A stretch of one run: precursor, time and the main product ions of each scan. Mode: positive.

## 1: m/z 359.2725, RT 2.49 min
LARGE (over 25%) | 100.0261, 213.0954, 227.1082, 243.1409, 256.1491, 295.1706, 298.1601, 300.1791, 310.1662, 341.2068

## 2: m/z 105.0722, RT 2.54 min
SMALL (up to 25%) | 49.9755, 51.9872, 52.9959, 62.9792, 76.9941, 77.9942, 79.0101, 88.9884, 89.9978
LARGE (over 25%) | 50.9837

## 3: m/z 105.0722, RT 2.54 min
SMALL (up to 25%) | 49.9764, 51.9876, 52.9995, 64.9980, 73.9717, 76.9945, 88.9888
LARGE (over 25%) | 50.9848

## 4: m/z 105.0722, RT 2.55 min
SMALL (up to 25%) | 49.9754, 51.9858, 52.9988, 64.9937, 65.9995, 76.9925, 88.9910
LARGE (over 25%) | 50.9826

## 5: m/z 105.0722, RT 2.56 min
SMALL (up to 25%) | 49.9761, 51.9875, 52.9989, 64.9960, 74.9768, 75.9858, 76.9931, 77.9970, 91.0055
LARGE (over 25%) | 50.9841

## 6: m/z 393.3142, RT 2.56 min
SMALL (up to 25%) | 55.0128, 81.0241, 93.0227, 95.0378, 107.0367, 109.0518
LARGE (over 25%) | 72.0367, 98.0482, 144.0502, 149.0782

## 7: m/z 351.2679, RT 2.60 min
SMALL (up to 25%) | 79.0096, 107.0362, 109.0521
LARGE (over 25%) | 55.0133, 67.0118, 72.0362, 75.9948, 81.0255, 93.0228, 95.0394

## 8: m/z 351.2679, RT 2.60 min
LARGE (over 25%) | 67.0118, 69.0275, 75.9943, 81.0247, 93.0214, 95.0379, 107.0358, 121.0520, 135.0672, 149.0802

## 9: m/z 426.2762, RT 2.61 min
LARGE (over 25%) | 55.0151, 70.0226, 72.0403, 81.0266, 107.0363, 133.0344, 176.0759, 178.0276, 260.0616, 384.2148

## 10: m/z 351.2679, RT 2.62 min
LARGE (over 25%) | 55.0151, 67.0124, 69.0280, 75.9953, 79.0095, 81.0263, 93.0240, 107.0371, 109.0528, 149.0801

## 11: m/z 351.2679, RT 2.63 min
SMALL (up to 25%) | 121.0509, 149.0805
LARGE (over 25%) | 67.0124, 69.0282, 72.0370, 75.9952, 81.0242, 93.0224, 95.0393, 107.0373

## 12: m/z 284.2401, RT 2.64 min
SMALL (up to 25%) | 131.0330, 170.0427
LARGE (over 25%) | 157.0352, 158.0423, 171.0508, 172.0594, 184.0578, 198.0787, 199.0786, 214.1039

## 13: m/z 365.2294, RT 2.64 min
SMALL (up to 25%) | 69.0253, 81.0240, 109.0519, 121.0516, 135.0643, 149.0802
LARGE (over 25%) | 87.9760, 93.0222, 114.9825, 160.9846

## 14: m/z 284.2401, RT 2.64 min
LARGE (over 25%) | 145.0479, 157.0336, 157.0462, 158.0434, 170.0418, 171.0502, 184.0578, 199.0785, 212.0919, 214.1061

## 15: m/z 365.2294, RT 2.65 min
SMALL (up to 25%) | 67.0124, 81.0251
LARGE (over 25%) | 55.0130, 87.9752, 93.0231, 95.0377, 107.0366, 114.9824, 149.0790, 160.9848

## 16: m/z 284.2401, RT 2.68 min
SMALL (up to 25%) | 158.0479
LARGE (over 25%) | 144.0268, 170.0406, 171.0511, 172.0570, 184.0574, 198.0759, 199.0773, 212.0895, 214.1054

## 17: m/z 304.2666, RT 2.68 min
LARGE (over 25%) | 55.0143, 72.0356, 79.0097, 81.0262, 93.0221, 95.0385, 105.0206, 107.0356, 119.0362, 145.0494

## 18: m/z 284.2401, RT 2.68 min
LARGE (over 25%) | 157.0347, 158.0456, 170.0456, 171.0517, 172.0549, 184.0582, 198.0739, 199.0812, 214.1039, 215.1093

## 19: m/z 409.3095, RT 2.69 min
SMALL (up to 25%) | 69.9856, 81.0239, 93.0222, 95.0369, 107.0365
LARGE (over 25%) | 58.0234, 86.0137, 116.0209, 149.0796, 160.0432

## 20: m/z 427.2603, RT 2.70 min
SMALL (up to 25%) | 81.0210, 88.9036, 95.0333, 105.0194, 123.0631, 145.0474, 178.9842, 204.0814, 205.9914
LARGE (over 25%) | 177.9935

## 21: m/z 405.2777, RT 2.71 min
SMALL (up to 25%) | 55.0143, 67.0120, 81.0250, 93.0225, 107.0369, 128.0214, 149.0802, 157.0165
LARGE (over 25%) | 83.9989, 156.0130

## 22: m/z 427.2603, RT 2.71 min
SMALL (up to 25%) | 73.0192, 107.0334, 179.0606, 203.0846, 289.0963, 399.2076, 400.2169
LARGE (over 25%) | 177.9936, 179.0013, 205.9866

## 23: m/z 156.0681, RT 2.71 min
SMALL (up to 25%) | 58.0256, 68.0081, 70.0191, 80.0055, 91.0054, 128.0119
LARGE (over 25%) | 55.0147, 56.0088, 66.9984, 82.0188

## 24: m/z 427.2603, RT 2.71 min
SMALL (up to 25%) | 148.0325, 180.0107, 191.0603, 205.9870, 226.0682, 258.1482, 399.2113, 400.2056
LARGE (over 25%) | 149.0784, 177.9923

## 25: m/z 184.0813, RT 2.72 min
SMALL (up to 25%) | 56.0119, 57.0289, 64.9978, 80.0038, 82.0171, 92.0104
LARGE (over 25%) | 55.0131, 66.9988, 71.9468, 83.9989

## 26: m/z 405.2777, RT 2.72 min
SMALL (up to 25%) | 69.0249, 81.0241, 82.0184, 93.0215, 128.0200, 135.0643, 149.0806, 157.0174
LARGE (over 25%) | 83.9993, 156.0140

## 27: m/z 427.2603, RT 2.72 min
SMALL (up to 25%) | 223.0147, 399.2156, 413.2211
LARGE (over 25%) | 94.0210, 95.0379, 155.0604, 177.0772, 177.9955, 179.0012, 205.9856

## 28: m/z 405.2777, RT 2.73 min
SMALL (up to 25%) | 82.0197, 107.0364, 112.0661, 128.0189, 149.0802, 156.0476, 157.0154, 160.0439
LARGE (over 25%) | 83.9992, 156.0137

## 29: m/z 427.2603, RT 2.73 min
SMALL (up to 25%) | 99.0392, 135.0621, 136.0323, 157.0331, 219.0523
LARGE (over 25%) | 55.0119, 72.9908, 95.0395, 177.9909, 357.2363

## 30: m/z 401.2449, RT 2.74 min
LARGE (over 25%) | 58.0226, 83.9963, 84.0365, 109.0625, 123.0638, 123.9841, 128.0207, 147.0637, 156.0101, 373.1953

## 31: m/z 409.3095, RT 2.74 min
SMALL (up to 25%) | 55.0125, 81.0223, 107.0380, 109.0518, 149.0786
LARGE (over 25%) | 58.0249, 86.0134, 93.0215, 116.0199, 160.0437

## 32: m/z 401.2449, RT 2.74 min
LARGE (over 25%) | 58.0251, 81.0259, 83.9990, 93.0226, 109.0551, 123.0658, 149.0807, 155.0284, 156.0114, 199.0520

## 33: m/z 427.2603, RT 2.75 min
SMALL (up to 25%) | 99.0025, 121.0504, 121.9734, 149.0145, 392.2497, 399.2087
LARGE (over 25%) | 105.0202, 177.9923, 179.0617, 205.9855

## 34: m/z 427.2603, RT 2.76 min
SMALL (up to 25%) | 56.0103, 109.0550, 134.0464, 150.0716, 179.0636, 181.0788, 197.0784, 263.0426, 342.1623
LARGE (over 25%) | 177.9936

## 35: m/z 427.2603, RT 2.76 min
SMALL (up to 25%) | 102.0399, 149.0786, 179.0702, 209.0515
LARGE (over 25%) | 138.0065, 146.0445, 177.9909, 178.9934, 242.1017, 249.1433

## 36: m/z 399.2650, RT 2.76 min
LARGE (over 25%) | 55.0127, 81.0250, 87.0103, 95.0374, 97.0535, 105.0201, 106.0236, 107.0369, 136.0681, 199.0898

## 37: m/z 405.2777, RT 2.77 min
SMALL (up to 25%) | 81.0233, 93.0236, 95.0373, 109.0509, 110.0109, 128.0181, 149.0795, 157.0144
LARGE (over 25%) | 83.9987, 156.0127

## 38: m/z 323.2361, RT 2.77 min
SMALL (up to 25%) | 67.0108, 73.0399, 81.0250, 93.0228, 95.0367, 109.0511, 149.0792
LARGE (over 25%) | 55.0137, 72.0375, 75.9943

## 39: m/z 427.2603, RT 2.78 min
SMALL (up to 25%) | 81.0244, 141.0186, 185.0745
LARGE (over 25%) | 107.0284, 131.0350, 134.0079, 149.0808, 156.0279, 177.9944, 223.1681

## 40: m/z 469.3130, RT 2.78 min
SMALL (up to 25%) | 56.0086, 97.0533, 109.0515, 177.0036, 181.0777, 220.0430
LARGE (over 25%) | 82.0185, 149.0789, 156.0492, 158.9934

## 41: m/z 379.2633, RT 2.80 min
SMALL (up to 25%) | 81.0272, 95.0378, 103.0108, 107.0364, 109.0529, 123.0689, 135.0668, 149.0807
LARGE (over 25%) | 56.0102, 102.0073

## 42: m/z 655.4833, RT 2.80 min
LARGE (over 25%) | 84.0367, 107.0356, 109.0506, 123.0653, 159.0623, 195.0585, 205.1418, 249.1816, 424.2408, 611.4512

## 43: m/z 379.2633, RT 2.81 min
SMALL (up to 25%) | 81.0230, 93.0241, 107.0358, 121.0502, 123.0660
LARGE (over 25%) | 56.0090, 95.0378, 102.0063, 109.0509, 149.0786

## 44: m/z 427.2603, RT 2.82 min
SMALL (up to 25%) | 95.0406, 110.0023, 135.0708, 172.9183, 210.0166
LARGE (over 25%) | 150.0329, 177.9930, 178.9927, 249.1720, 399.2075

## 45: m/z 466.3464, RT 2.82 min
LARGE (over 25%) | 81.0248, 93.0232, 102.0073, 105.0218, 109.0539, 134.0460, 135.0655, 149.0801, 189.0842, 262.1007

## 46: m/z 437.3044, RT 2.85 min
SMALL (up to 25%) | 72.0384, 95.0378, 100.0277, 109.0533, 114.0065, 123.0673, 126.9863
LARGE (over 25%) | 142.0355, 149.0820, 188.0377

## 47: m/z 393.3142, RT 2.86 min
SMALL (up to 25%) | 72.0370, 81.0242, 95.0379, 102.0058, 107.0354, 116.0199, 123.0667, 149.0785
LARGE (over 25%) | 70.0218, 144.0502

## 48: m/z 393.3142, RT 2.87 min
SMALL (up to 25%) | 81.0248, 102.0055, 107.0359, 109.0518, 121.0522, 135.0672, 145.0528, 149.0792
LARGE (over 25%) | 70.0218, 144.0512

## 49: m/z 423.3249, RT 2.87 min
SMALL (up to 25%) | 72.0366, 83.9984, 107.0369, 123.0654
LARGE (over 25%) | 56.0088, 74.0163, 100.0271, 130.0357, 149.0791, 174.0612

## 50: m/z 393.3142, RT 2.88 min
SMALL (up to 25%) | 55.0127, 69.0269, 93.0223, 95.0374, 107.0384, 121.0514, 149.0791, 150.0814
LARGE (over 25%) | 70.0222, 144.0502

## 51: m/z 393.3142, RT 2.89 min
SMALL (up to 25%) | 71.0242, 95.0379, 98.0478, 109.0532, 116.0229, 123.0660, 145.0509, 149.0813
LARGE (over 25%) | 70.0218, 144.0495

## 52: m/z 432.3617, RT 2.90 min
LARGE (over 25%) | 55.0133, 58.0258, 81.0237, 95.0389, 100.0642, 102.0063, 107.0356, 149.0813, 155.1013, 228.1180

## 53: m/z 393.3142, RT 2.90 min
SMALL (up to 25%) | 55.0150, 81.0241, 93.0242, 109.0510, 116.0213, 128.0556, 149.0782, 191.0655
LARGE (over 25%) | 70.0227, 144.0500

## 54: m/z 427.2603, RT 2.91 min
SMALL (up to 25%) | 95.0379, 107.0353, 135.0169, 135.0623, 178.9982, 223.0177
LARGE (over 25%) | 81.0247, 123.0672, 149.0798, 177.9930

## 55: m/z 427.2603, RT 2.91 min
SMALL (up to 25%) | 99.0394, 107.0342, 109.0489, 134.0056, 135.0143
LARGE (over 25%) | 123.0673, 124.0711, 135.0641, 177.9938, 223.0130

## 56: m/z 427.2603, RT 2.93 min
SMALL (up to 25%) | 81.0242, 82.0182
LARGE (over 25%) | 72.0376, 105.0212, 123.0644, 135.0618, 136.0217, 177.9895, 223.0096, 234.1681

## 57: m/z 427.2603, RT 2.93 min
LARGE (over 25%) | 72.0385, 81.0240, 93.0239, 107.0228, 123.0652, 136.0673, 149.0795, 150.0583, 177.9936, 180.0675

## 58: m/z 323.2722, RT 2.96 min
SMALL (up to 25%) | 67.0101, 76.0305, 81.0246, 93.0202, 95.0385, 102.0054, 109.0529, 149.0770
LARGE (over 25%) | 72.0369, 74.0149

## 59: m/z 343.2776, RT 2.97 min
SMALL (up to 25%) | 299.1538
LARGE (over 25%) | 84.0352, 227.1138, 228.1188, 243.1432, 244.1480, 267.1283, 282.1675, 296.1816, 325.2109

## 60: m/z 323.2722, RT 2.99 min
SMALL (up to 25%) | 55.0140, 56.0094, 58.0245, 76.0312, 81.0251, 93.0220, 123.0647, 135.0640
LARGE (over 25%) | 72.0374, 74.0159

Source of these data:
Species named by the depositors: Marine sponges, algae and tunicates
Preparation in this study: Ethanol extracts partitioned with n-BuOH, analysed by UPLC-QTOF-MS/MS (Agilent 6545); pure compounds run as authentic standards.
Study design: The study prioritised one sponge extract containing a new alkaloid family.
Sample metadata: method: UPLC-QTOF MS/MS, Agilent 6545; material: marine sponge n-BuOH extract; extract: n-BuOH partition of EtOH extract
Dataset: Marine Specimens Lab
